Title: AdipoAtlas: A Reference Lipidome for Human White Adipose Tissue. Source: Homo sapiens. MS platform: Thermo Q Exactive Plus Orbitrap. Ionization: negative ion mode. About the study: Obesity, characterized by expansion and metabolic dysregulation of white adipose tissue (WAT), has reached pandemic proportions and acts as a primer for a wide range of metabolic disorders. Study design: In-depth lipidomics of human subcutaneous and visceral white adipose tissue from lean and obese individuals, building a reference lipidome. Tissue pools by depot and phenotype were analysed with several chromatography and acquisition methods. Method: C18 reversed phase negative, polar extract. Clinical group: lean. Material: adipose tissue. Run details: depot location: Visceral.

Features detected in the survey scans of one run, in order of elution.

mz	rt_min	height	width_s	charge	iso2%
158.978	15.26	8.1e5	6	-	-
419.353	15.26	7.9e5	10	-	-
910.504	15.26	4.8e4	17	-	-
721.550	15.27	9.8e4	15	-	-
216.937	15.27	5.0e4	8	-	-
774.529	15.28	4.6e5	23	1	12
842.516	15.28	8.1e4	23	1	-
234.761	15.28	5.8e4	14	-	-
722.554	15.31	5.0e4	15	-	-
102.957	15.33	3.5e5	61	-	-
216.937	15.33	4.6e4	6	-	-
160.976	15.34	1.2e5	49	-	-
800.545	15.41	5.6e5	22	-	-
707.487	15.42	7.5e4	20	1	-
821.534	15.45	3.9e4	12	-	-
598.505	15.47	4.6e4	10	-	-
733.550	15.48	1.1e6	17	-	-
850.560	15.48	5.4e5	19	1	17
735.557	15.48	1.2e5	15	1	-
801.536	15.48	1.0e5	12	1	-
869.523	15.48	1.0e5	14	-	-
379.322	15.48	6.3e4	10	1	-
918.548	15.48	9.5e4	20	1	16
986.535	15.48	5.4e4	17	1	23
734.554	15.52	4.5e5	17	-	-
937.512	15.52	4.9e4	16	1	-
256.955	15.53	1.0e5	53	-	-
172.958	15.53	8.4e4	8	-	-
765.576	15.54	4.0e4	12	1	-
936.520	15.55	4.5e4	20	-	-
316.948	15.56	1.1e6	11	-	-
1173.761	15.56	2.8e5	9	-	-
155.874	15.56	5.9e4	146	-	-
870.527	15.56	5.0e4	13	-	-
797.534	15.57	4.3e4	16	-	-
1174.764	15.60	2.2e5	9	-	-
893.536	15.65	6.2e4	14	-	-
539.487	15.65	4.6e4	10	-	-
216.937	15.66	4.3e4	7	-	-
824.545	15.67	7.5e5	13	1	-
